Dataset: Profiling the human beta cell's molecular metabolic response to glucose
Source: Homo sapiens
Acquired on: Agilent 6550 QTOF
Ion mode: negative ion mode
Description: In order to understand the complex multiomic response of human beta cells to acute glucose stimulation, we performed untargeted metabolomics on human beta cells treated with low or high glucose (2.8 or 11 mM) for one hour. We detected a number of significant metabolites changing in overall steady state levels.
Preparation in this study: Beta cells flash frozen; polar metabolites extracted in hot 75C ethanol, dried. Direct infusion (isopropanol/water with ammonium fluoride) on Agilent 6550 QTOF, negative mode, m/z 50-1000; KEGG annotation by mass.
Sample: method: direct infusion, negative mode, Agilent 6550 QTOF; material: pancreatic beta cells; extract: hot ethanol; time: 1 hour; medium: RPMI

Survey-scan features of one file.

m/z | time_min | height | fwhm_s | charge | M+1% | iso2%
572.635 | 0.18 | 2.3e4 | 4 | - | - | -
770.531 | 0.18 | 2.3e4 | 6 | - | - | -
524.723 | 0.18 | 2.3e4 | 6 | - | - | -
738.461 | 0.18 | 2.3e4 | 3 | - | - | -
584.611 | 0.18 | 2.2e4 | 4 | - | - | -
374.738 | 0.18 | 2.2e4 | 4 | - | - | -
772.526 | 0.18 | 2.1e4 | 4 | - | - | -
996.544 | 0.18 | 2.1e4 | 4 | - | - | -
341.222 | 0.18 | 2.1e4 | 6 | - | - | -
456.717 | 0.18 | 2.1e4 | 4 | - | - | -
588.605 | 0.18 | 2.1e4 | 4 | - | - | -
508.685 | 0.18 | 2.1e4 | 4 | - | - | -
614.622 | 0.18 | 2.1e4 | 4 | - | - | -
162.839 | 0.18 | 2.1e4 | 5 | - | - | -
636.646 | 0.18 | 2.0e4 | 6 | - | - | -
274.792 | 0.18 | 1.9e4 | 3 | - | - | -
750.528 | 0.18 | 1.9e4 | 6 | - | - | -
498.705 | 0.18 | 1.9e4 | 4 | - | - | -
603.641 | 0.18 | 1.8e4 | 4 | - | - | -
572.866 | 0.18 | 1.8e4 | 5 | - | - | -
92.929 | 0.19 | 1.4e6 | 8 | - | - | -
94.926 | 0.19 | 1.3e6 | 8 | - | - | -
268.801 | 0.19 | 5.7e5 | 6 | - | - | -
298.943 | 0.19 | 5.5e5 | 8 | 1 | 5 | 5
250.834 | 0.19 | 4.2e5 | 6 | - | - | -
96.922 | 0.19 | 4.0e5 | 7 | - | - | -
270.798 | 0.19 | 3.7e5 | 5 | - | - | -
266.804 | 0.19 | 3.6e5 | 5 | - | - | -
368.747 | 0.19 | 2.2e5 | 6 | - | - | -
370.744 | 0.19 | 1.9e5 | 6 | - | - | -
678.635 | 0.19 | 1.7e5 | 7 | - | - | -
394.765 | 0.19 | 1.7e5 | 6 | - | - | -
696.602 | 0.19 | 1.6e5 | 6 | - | - | -
680.632 | 0.19 | 1.6e5 | 7 | - | - | -
326.759 | 0.19 | 1.5e5 | 5 | - | - | -
410.736 | 0.19 | 1.4e5 | 6 | - | - | -
210.842 | 0.19 | 1.4e5 | 6 | - | - | -
502.632 | 0.19 | 1.3e5 | 4 | - | - | -
560.590 | 0.19 | 1.3e5 | 5 | - | - | -
352.777 | 0.19 | 1.3e5 | 6 | - | - | -
152.884 | 0.19 | 1.3e5 | 6 | - | - | -
272.795 | 0.19 | 1.2e5 | 5 | - | - | -
366.750 | 0.19 | 1.2e5 | 6 | - | - | -
562.587 | 0.19 | 1.1e5 | 5 | - | - | -
396.762 | 0.19 | 1.1e5 | 6 | - | - | -
208.845 | 0.19 | 1.0e5 | 6 | - | - | -
698.599 | 0.19 | 1.0e5 | 6 | - | - | -
444.673 | 0.19 | 1.0e5 | 5 | - | - | -
442.676 | 0.19 | 9.0e4 | 5 | - | - | -
558.593 | 0.19 | 9.0e4 | 4 | - | - | -
350.780 | 0.19 | 8.7e4 | 6 | - | - | -
794.422 | 0.19 | 8.5e4 | 4 | - | - | -
682.629 | 0.19 | 8.1e4 | 7 | - | - | -
714.570 | 0.19 | 7.9e4 | 6 | - | - | -
436.753 | 0.19 | 7.9e4 | 7 | - | - | -
676.638 | 0.19 | 7.7e4 | 7 | - | - | -
134.916 | 0.19 | 7.6e4 | 8 | - | - | -
324.762 | 0.19 | 7.5e4 | 5 | - | - | -
294.818 | 0.19 | 7.0e4 | 7 | - | - | -
426.706 | 0.19 | 6.9e4 | 6 | - | - | -
792.425 | 0.19 | 6.6e4 | 4 | - | - | -
384.718 | 0.19 | 6.5e4 | 5 | - | - | -
564.584 | 0.19 | 6.5e4 | 4 | - | - | -
452.724 | 0.19 | 6.3e4 | 6 | - | - | -
408.738 | 0.19 | 6.3e4 | 6 | - | - | -
446.670 | 0.19 | 6.3e4 | 5 | - | - | -
212.839 | 0.19 | 6.2e4 | 6 | - | - | -
692.608 | 0.19 | 5.9e4 | 6 | - | - | -
744.514 | 0.19 | 5.8e4 | 4 | - | - | -
386.715 | 0.19 | 5.8e4 | 5 | - | - | -
726.546 | 0.19 | 5.6e4 | 6 | - | - | -
494.711 | 0.19 | 5.5e4 | 6 | - | - | -
136.913 | 0.19 | 5.3e4 | 8 | - | - | -
620.546 | 0.19 | 5.3e4 | 4 | - | - | -
468.694 | 0.19 | 5.1e4 | 6 | - | - | -
438.750 | 0.19 | 5.0e4 | 6 | - | - | -
470.922 | 0.19 | 5.0e4 | 6 | - | - | -
478.741 | 0.19 | 5.0e4 | 6 | - | - | -
434.756 | 0.19 | 4.7e4 | 7 | - | - | -
798.417 | 0.19 | 4.7e4 | 4 | - | - | -
506.626 | 0.19 | 4.6e4 | 4 | - | - | -
496.709 | 0.19 | 4.5e4 | 6 | - | - | -
484.664 | 0.19 | 4.5e4 | 5 | - | - | -
308.792 | 0.19 | 4.4e4 | 6 | - | - | -
512.679 | 0.19 | 4.3e4 | 6 | - | - | -
414.729 | 0.19 | 4.2e4 | 6 | - | - | -
760.485 | 0.19 | 4.2e4 | 4 | - | - | -
534.703 | 0.19 | 3.9e4 | 6 | - | - | -
716.566 | 0.19 | 3.8e4 | 6 | - | - | -
676.507 | 0.19 | 3.7e4 | 4 | - | - | -
468.925 | 0.19 | 3.7e4 | 6 | - | - | -
612.626 | 0.19 | 3.5e4 | 6 | - | - | -
742.522 | 0.19 | 3.5e4 | 4 | - | - | -
778.452 | 0.19 | 3.5e4 | 4 | - | - | -
450.726 | 0.19 | 3.5e4 | 6 | - | - | -
296.815 | 0.19 | 3.5e4 | 6 | - | - | -
440.679 | 0.19 | 3.4e4 | 4 | - | - | -
586.608 | 0.19 | 3.3e4 | 4 | - | - | -
708.578 | 0.19 | 3.2e4 | 6 | - | - | -
622.543 | 0.19 | 3.2e4 | 4 | - | - | -
736.463 | 0.19 | 3.1e4 | 4 | - | - | -
424.709 | 0.19 | 3.1e4 | 4 | - | - | -
388.712 | 0.19 | 3.1e4 | 4 | - | - | -
356.771 | 0.19 | 3.1e4 | 6 | - | - | -
776.455 | 0.19 | 3.1e4 | 4 | - | - | -
790.429 | 0.19 | 3.1e4 | 4 | - | - | -
488.658 | 0.19 | 3.0e4 | 4 | - | - | -
654.614 | 0.19 | 2.9e4 | 6 | - | - | -
528.650 | 0.19 | 2.8e4 | 4 | - | - | -
680.501 | 0.19 | 2.8e4 | 4 | - | - | -
610.628 | 0.19 | 2.7e4 | 6 | - | - | -
628.596 | 0.19 | 2.7e4 | 5 | - | - | -
670.584 | 0.19 | 2.6e4 | 4 | - | - | -
780.451 | 0.19 | 2.6e4 | 4 | - | - | -
542.622 | 0.19 | 2.6e4 | 4 | - | - | -
526.652 | 0.19 | 2.6e4 | 4 | - | - | -
472.688 | 0.19 | 2.6e4 | 5 | - | - | -
566.581 | 0.19 | 2.5e4 | 3 | - | - | -
652.616 | 0.19 | 2.5e4 | 5 | - | - | -
734.466 | 0.19 | 2.4e4 | 3 | - | - | -
448.667 | 0.19 | 2.3e4 | 4 | - | - | -
546.617 | 0.19 | 2.3e4 | 4 | - | - | -
668.586 | 0.19 | 2.3e4 | 4 | - | - | -
800.414 | 0.19 | 2.2e4 | 3 | - | - | -
550.673 | 0.19 | 2.2e4 | 4 | - | - | -
786.492 | 0.19 | 2.2e4 | 4 | - | - | -
514.676 | 0.19 | 2.1e4 | 4 | - | - | -
724.544 | 0.19 | 2.1e4 | 4 | - | - | -
638.643 | 0.19 | 2.1e4 | 6 | - | - | -
688.553 | 0.19 | 2.0e4 | 4 | - | - | -
672.581 | 0.19 | 2.0e4 | 4 | - | - | -
788.491 | 0.19 | 2.0e4 | 4 | - | - | -
671.267 | 0.19 | 2.0e4 | 7 | - | - | -
644.567 | 0.19 | 1.9e4 | 4 | - | - | -
740.524 | 0.19 | 1.9e4 | 5 | - | - | -
662.664 | 0.20 | 1.8e5 | 7 | - | - | -
380.792 | 0.20 | 8.2e4 | 7 | - | - | -
420.783 | 0.20 | 7.9e4 | 7 | - | - | -
518.732 | 0.20 | 7.2e4 | 7 | - | - | -
418.786 | 0.20 | 6.3e4 | 7 | - | - | -
666.658 | 0.20 | 5.7e4 | 7 | - | - | -
338.803 | 0.20 | 5.7e4 | 7 | - | - | -
480.738 | 0.20 | 3.1e4 | 6 | - | - | -
955.972 | 0.22 | 2.7e5 | 9 | 1 | 19 | 32
360.827 | 0.22 | 1.5e5 | 8 | - | - | -
218.893 | 0.22 | 1.3e5 | 9 | - | - | -
660.667 | 0.22 | 9.6e4 | 7 | - | - | -
220.889 | 0.22 | 7.8e4 | 9 | - | - | -
454.184 | 0.22 | 2.4e4 | 10 | - | - | -
564.714 | 0.22 | 2.0e4 | 7 | - | - | -
630.724 | 0.23 | 1.6e5 | 9 | - | - | -
488.788 | 0.23 | 1.4e5 | 9 | - | - | -
648.691 | 0.23 | 1.1e5 | 8 | - | - | -
632.720 | 0.23 | 7.1e4 | 9 | - | - | -
788.628 | 0.23 | 2.8e4 | 9 | - | - | -
528.780 | 0.23 | 2.6e4 | 9 | - | - | -
544.750 | 0.23 | 2.2e4 | 8 | - | - | -
790.626 | 0.23 | 2.2e4 | 9 | - | - | -
486.792 | 0.24 | 1.5e5 | 9 | - | - | -
628.726 | 0.24 | 1.2e5 | 9 | - | - | -
386.845 | 0.24 | 1.2e5 | 10 | - | - | -
388.842 | 0.24 | 7.3e4 | 10 | - | - | -
616.750 | 0.24 | 4.1e4 | 6 | - | - | -
754.691 | 0.24 | 3.9e4 | 6 | - | - | -
444.803 | 0.24 | 3.7e4 | 9 | - | - | -
446.800 | 0.24 | 3.6e4 | 9 | - | - | -
135.045 | 0.24 | 3.3e4 | 12 | - | - | -
898.623 | 0.24 | 3.0e4 | 9 | - | - | -
882.652 | 0.24 | 2.8e4 | 5 | - | - | -
770.661 | 0.24 | 2.8e4 | 9 | - | - | -
774.655 | 0.24 | 2.8e4 | 9 | - | - | -
530.777 | 0.24 | 2.7e4 | 9 | - | - | -
1040.557 | 0.24 | 2.2e4 | 4 | - | - | -
474.815 | 0.24 | 1.9e4 | 4 | - | - | -
122.970 | 0.25 | 1.3e6 | 4 | - | - | -
328.887 | 0.25 | 3.7e5 | 6 | - | - | -
454.851 | 0.25 | 3.1e5 | 5 | - | - | -
134.895 | 0.25 | 2.5e5 | 6 | - | - | -
580.815 | 0.25 | 2.2e5 | 5 | - | - | -
370.875 | 0.25 | 2.0e5 | 6 | - | - | -
470.821 | 0.25 | 2.0e5 | 6 | - | - | -
202.922 | 0.25 | 1.9e5 | 11 | - | - | -
596.786 | 0.25 | 1.8e5 | 5 | - | - | -
412.863 | 0.25 | 1.7e5 | 6 | - | - | -
244.910 | 0.25 | 1.4e5 | 11 | - | - | -
123.969 | 0.25 | 1.4e5 | 3 | - | - | -
286.898 | 0.25 | 1.3e5 | 6 | - | - | -
598.782 | 0.25 | 1.1e5 | 5 | - | - | -
124.966 | 0.25 | 9.6e4 | 3 | - | - | -
456.848 | 0.25 | 9.6e4 | 6 | - | - | -
76.957 | 0.25 | 8.4e4 | 11 | - | - | -
136.892 | 0.25 | 8.1e4 | 6 | - | - | -
496.839 | 0.25 | 7.5e4 | 5 | - | - | -
428.833 | 0.25 | 7.4e4 | 6 | - | - | -
582.812 | 0.25 | 6.2e4 | 5 | - | - | -
204.919 | 0.25 | 6.1e4 | 9 | - | - | -
372.872 | 0.25 | 6.0e4 | 6 | - | - | -
722.750 | 0.25 | 5.9e4 | 4 | - | - | -
738.721 | 0.25 | 5.0e4 | 5 | - | - | -
740.717 | 0.25 | 4.9e4 | 5 | - | - | -
414.859 | 0.25 | 4.8e4 | 6 | - | - | -
195.981 | 0.25 | 4.8e4 | 13 | - | - | -
288.896 | 0.25 | 4.3e4 | 5 | - | - | -
512.809 | 0.25 | 4.1e4 | 6 | - | - | -
724.747 | 0.25 | 3.4e4 | 4 | - | - | -
764.737 | 0.25 | 3.1e4 | 4 | - | - | -
554.798 | 0.25 | 2.9e4 | 6 | - | - | -
864.685 | 0.25 | 2.9e4 | 4 | - | - | -
848.714 | 0.25 | 2.8e4 | 4 | - | - | -
866.681 | 0.25 | 2.5e4 | 4 | - | - | -
622.803 | 0.25 | 2.5e4 | 4 | - | - | -
498.836 | 0.25 | 2.4e4 | 4 | - | - | -
880.655 | 0.25 | 2.3e4 | 4 | - | - | -
1024.587 | 0.25 | 2.0e4 | 4 | - | - | -
556.794 | 0.25 | 1.9e4 | 4 | - | - | -
638.773 | 0.25 | 1.9e4 | 4 | - | - | -
1008.616 | 0.25 | 1.9e4 | 4 | - | - | -
766.734 | 0.25 | 1.9e4 | 4 | - | - | -
780.708 | 0.25 | 1.9e4 | 4 | - | - | -
197.978 | 0.25 | 1.9e4 | 13 | - | - | -
237.094 | 0.26 | 1.5e6 | 16 | - | - | -
312.916 | 0.26 | 6.8e5 | 6 | - | - | -
228.940 | 0.26 | 5.1e5 | 6 | - | - | -
270.928 | 0.26 | 4.5e5 | 6 | - | - | -
438.880 | 0.26 | 4.1e5 | 5 | - | - | -
354.904 | 0.26 | 3.7e5 | 6 | - | - | -
396.892 | 0.26 | 3.1e5 | 5 | - | - | -
102.975 | 0.26 | 2.3e5 | 5 | - | - | -
564.844 | 0.26 | 1.9e5 | 4 | - | - | -
396.226 | 0.26 | 1.6e5 | 9 | 1 | 23 | -
480.868 | 0.26 | 1.5e5 | 4 | - | - | -
405.171 | 0.26 | 1.2e5 | 8 | 1 | 25 | -
522.856 | 0.26 | 8.9e4 | 4 | - | - | -
538.827 | 0.26 | 6.5e4 | 5 | - | - | -
706.779 | 0.26 | 5.9e4 | 5 | - | - | -
571.164 | 0.26 | 5.1e4 | 12 | 1 | 32 | -
144.963 | 0.26 | 4.9e4 | 7 | - | - | -
748.767 | 0.26 | 4.3e4 | 5 | - | - | -
732.797 | 0.26 | 4.2e4 | 4 | - | - | -
690.808 | 0.26 | 3.8e4 | 4 | - | - | -
135.895 | 0.26 | 3.1e4 | 6 | - | - | -
648.820 | 0.26 | 2.6e4 | 4 | - | - | -
832.743 | 0.26 | 2.5e4 | 4 | - | - | -
606.832 | 0.26 | 2.3e4 | 4 | - | - | -
664.791 | 0.26 | 2.2e4 | 4 | - | - | -
540.824 | 0.26 | 1.9e4 | 4 | - | - | -
708.776 | 0.26 | 1.8e4 | 4 | - | - | -
374.248 | 0.28 | 1.5e6 | 16 | - | - | -
186.952 | 0.28 | 9.7e5 | 6 | - | - | -
375.248 | 0.28 | 9.1e5 | 9 | 1 | 16 | 2
374.342 | 0.28 | 1.9e5 | 7 | - | - | -
60.987 | 0.28 | 1.4e5 | 7 | - | - | -
279.079 | 0.28 | 1.1e5 | 8 | 1 | 10 | -
438.214 | 0.28 | 5.4e4 | 8 | 1 | 26 | -
447.031 | 0.28 | 3.2e4 | 6 | - | - | -
531.007 | 0.28 | 2.4e4 | 5 | - | - | -
257.057 | 0.28 | 2.4e4 | 7 | - | - | -
489.019 | 0.28 | 2.2e4 | 5 | - | - | -
785.472 | 0.29 | 8.8e4 | 6 | 1 | 54 | 42
61.988 | 0.29 | 6.8e4 | 6 | - | - | -
437.239 | 0.29 | 6.4e4 | 6 | 1 | 29 | -
363.055 | 0.29 | 4.0e4 | 6 | - | - | -
405.043 | 0.29 | 3.7e4 | 6 | - | - | -
414.256 | 0.29 | 2.4e4 | 7 | - | - | -
431.939 | 0.29 | 2.1e4 | 5 | - | - | -
301.061 | 0.29 | 1.9e4 | 6 | - | - | -
139.006 | 0.30 | 4.7e4 | 14 | - | - | -
321.067 | 0.30 | 4.1e4 | 7 | - | - | -
117.928 | 0.30 | 2.7e4 | 17 | - | - | -
347.963 | 0.30 | 2.7e4 | 6 | - | - | -
115.920 | 0.31 | 2.9e5 | 17 | - | - | -
116.928 | 0.31 | 2.4e5 | 18 | - | - | -
85.007 | 0.31 | 3.5e4 | 12 | - | - | -
80.980 | 0.31 | 2.7e4 | 19 | - | - | -
296.989 | 0.31 | 2.1e4 | 19 | - | - | -
798.581 | 0.31 | 1.9e4 | 9 | 1 | 45 | -
99.925 | 0.32 | 2.9e5 | 18 | - | - | -
79.957 | 0.32 | 1.4e5 | 19 | - | - | -
206.163 | 0.32 | 2.6e4 | 20 | - | - | -
534.226 | 0.32 | 2.6e4 | 16 | 1 | 43 | -
158.975 | 0.34 | 1.2e5 | 17 | 1 | 15 | 4
513.273 | 0.34 | 7.6e4 | 9 | 1 | 32 | 8
132.923 | 0.34 | 6.7e4 | 17 | - | - | -
100.933 | 0.35 | 1.4e5 | 17 | - | - | -
119.924 | 0.36 | 8.0e4 | 17 | - | - | -
101.933 | 0.36 | 1.9e4 | 17 | - | - | -
138.023 | 0.37 | 1.0e6 | 19 | - | - | -
98.955 | 0.37 | 3.2e5 | 18 | - | - | -
140.019 | 0.37 | 6.9e4 | 17 | - | - | -
143.107 | 0.38 | 1.9e4 | 23 | - | - | -
118.924 | 0.40 | 6.1e5 | 17 | - | - | -
282.251 | 0.40 | 2.9e4 | 17 | - | - | -
100.951 | 0.40 | 2.3e4 | 17 | - | - | -
93.034 | 0.40 | 1.9e4 | 16 | - | - | -
93.017 | 0.41 | 3.1e4 | 16 | - | - | -
120.922 | 0.41 | 2.1e4 | 17 | - | - | -
139.024 | 0.42 | 8.8e4 | 17 | - | - | -
306.218 | 0.42 | 1.8e4 | 18 | - | - | -
168.972 | 0.43 | 2.7e4 | 12 | - | - | -
180.011 | 0.46 | 2.7e4 | 15 | - | - | -
469.943 | 0.46 | 2.7e4 | 16 | - | - | -
292.202 | 0.46 | 2.1e4 | 19 | - | - | -
715.972 | 0.47 | 3.5e4 | 16 | 1 | 16 | -
245.917 | 0.47 | 2.6e4 | 16 | - | - | -
94.980 | 0.48 | 3.2e4 | 16 | - | - | -
940.000 | 0.49 | 4.0e5 | 17 | 1 | 19 | -
281.248 | 0.49 | 1.4e5 | 17 | - | - | -
152.992 | 0.49 | 3.1e4 | 9 | - | - | -
581.957 | 0.49 | 3.0e4 | 16 | 1 | 14 | -
305.215 | 0.50 | 9.3e4 | 19 | - | - | -
78.965 | 0.50 | 7.1e4 | 17 | - | - | -
357.930 | 0.50 | 4.3e4 | 17 | - | - | -
229.922 | 0.50 | 1.8e4 | 16 | - | - | -
98.971 | 0.52 | 5.2e5 | 17 | - | - | -
96.976 | 0.52 | 2.4e5 | 17 | - | - | -
100.967 | 0.52 | 2.0e5 | 17 | - | - | -
277.183 | 0.52 | 1.3e5 | 19 | 1 | 17 | 5
291.199 | 0.52 | 1.2e5 | 19 | - | - | -
319.230 | 0.52 | 4.0e4 | 19 | 1 | 22 | -
99.971 | 0.52 | 3.2e4 | 16 | - | - | -
96.959 | 0.54 | 2.2e5 | 19 | - | - | -
312.916 | 0.55 | 8.1e5 | 4 | - | - | -
238.095 | 0.55 | 7.7e5 | 4 | - | - | -
438.880 | 0.55 | 6.2e5 | 2 | - | - | -
228.940 | 0.55 | 5.9e5 | 4 | - | - | -
270.928 | 0.55 | 5.2e5 | 3 | - | - | -
354.904 | 0.55 | 4.9e5 | 3 | - | - | -
396.892 | 0.55 | 4.4e5 | 2 | - | - | -
564.845 | 0.55 | 4.1e5 | 2 | - | - | -
237.169 | 0.55 | 3.9e5 | 3 | - | - | -
239.088 | 0.55 | 3.6e5 | 4 | 1 | 10 | -
580.815 | 0.55 | 3.4e5 | 2 | - | - | -
612.343 | 0.55 | 3.0e5 | 3 | 1 | 34 | -
480.868 | 0.55 | 2.5e5 | 2 | - | - | -
259.073 | 0.55 | 1.6e5 | 3 | - | - | -
522.856 | 0.55 | 1.6e5 | 2 | - | - | -
279.079 | 0.55 | 1.5e5 | 4 | - | - | -
60.987 | 0.55 | 1.5e5 | 3 | - | - | -
706.779 | 0.55 | 1.1e5 | 2 | - | - | -
496.839 | 0.55 | 9.7e4 | 3 | - | - | -
582.812 | 0.55 | 9.5e4 | 3 | - | - | -
538.827 | 0.55 | 8.5e4 | 3 | - | - | -
242.079 | 0.55 | 6.0e4 | 4 | - | - | -
174.041 | 0.55 | 5.8e4 | 10 | - | - | -
363.055 | 0.55 | 5.5e4 | 4 | - | - | -
321.067 | 0.55 | 5.3e4 | 3 | - | - | -
144.963 | 0.55 | 5.1e4 | 4 | - | - | -
798.580 | 0.55 | 3.6e4 | 3 | 1 | 47 | -
306.898 | 0.55 | 3.4e4 | 2 | - | - | -
257.057 | 0.55 | 3.3e4 | 3 | - | - | -
421.013 | 0.55 | 3.2e4 | 5 | - | - | -
564.343 | 0.55 | 3.2e4 | 4 | - | - | -
722.511 | 0.55 | 3.1e4 | 11 | 1 | 47 | -
180.934 | 0.55 | 3.0e4 | 2 | - | - | -
766.536 | 0.55 | 2.9e4 | 3 | - | - | -
497.171 | 0.55 | 2.9e4 | 3 | - | - | -
346.055 | 0.55 | 2.8e4 | 3 | - | - | -
264.910 | 0.55 | 2.6e4 | 2 | - | - | -
796.561 | 0.55 | 2.5e4 | 2 | - | - | -
301.061 | 0.55 | 2.3e4 | 2 | - | - | -
824.594 | 0.55 | 2.2e4 | 2 | - | - | -
414.256 | 0.55 | 2.2e4 | 3 | - | - | -
778.574 | 0.55 | 2.2e4 | 13 | - | - | -
410.227 | 0.56 | 1.5e6 | 12 | - | - | -
412.221 | 0.56 | 1.4e6 | 10 | 1 | 42 | 6
411.226 | 0.56 | 1.3e6 | 9 | - | - | -
454.851 | 0.56 | 3.8e5 | 3 | - | - | -
410.323 | 0.56 | 3.6e5 | 9 | - | - | -
410.298 | 0.56 | 2.6e5 | 7 | - | - | -
596.786 | 0.56 | 2.1e5 | 3 | - | - | -
412.863 | 0.56 | 2.0e5 | 3 | - | - | -
344.857 | 0.56 | 1.7e5 | 9 | - | - | -
215.033 | 0.56 | 1.7e5 | 9 | - | - | -
302.869 | 0.56 | 1.3e5 | 10 | - | - | -
472.818 | 0.56 | 1.3e5 | 4 | - | - | -
598.782 | 0.56 | 1.2e5 | 3 | - | - | -
386.845 | 0.56 | 1.2e5 | 10 | - | - | -
456.847 | 0.56 | 1.1e5 | 3 | - | - | -
390.239 | 0.56 | 1.0e5 | 9 | 1 | 25 | -
76.957 | 0.56 | 9.3e4 | 11 | - | - | -
722.750 | 0.56 | 8.2e4 | 3 | - | - | -
885.547 | 0.56 | 6.1e4 | 7 | 1 | 63 | -
414.859 | 0.56 | 6.0e4 | 3 | - | - | -
217.030 | 0.56 | 5.9e4 | 9 | - | - | -
738.720 | 0.56 | 5.6e4 | 3 | - | - | -
128.035 | 0.56 | 5.6e4 | 10 | - | - | -
756.688 | 0.56 | 5.5e4 | 3 | - | - | -
337.038 | 0.56 | 4.7e4 | 11 | - | - | -
246.907 | 0.56 | 4.6e4 | 11 | - | - | -
430.830 | 0.56 | 4.5e4 | 10 | - | - | -
616.750 | 0.56 | 4.3e4 | 10 | - | - | -
901.362 | 0.56 | 4.2e4 | 11 | 1 | 58 | -
124.007 | 0.56 | 3.9e4 | 12 | - | - | -
820.561 | 0.56 | 3.8e4 | 10 | 1 | 47 | -
794.545 | 0.56 | 3.7e4 | 8 | 1 | 56 | -
379.026 | 0.56 | 3.0e4 | 11 | - | - | -
306.076 | 0.56 | 3.0e4 | 12 | - | - | -
748.525 | 0.56 | 2.9e4 | 4 | - | - | -
758.685 | 0.56 | 2.5e4 | 9 | - | - | -
737.534 | 0.56 | 2.5e4 | 7 | - | - | -
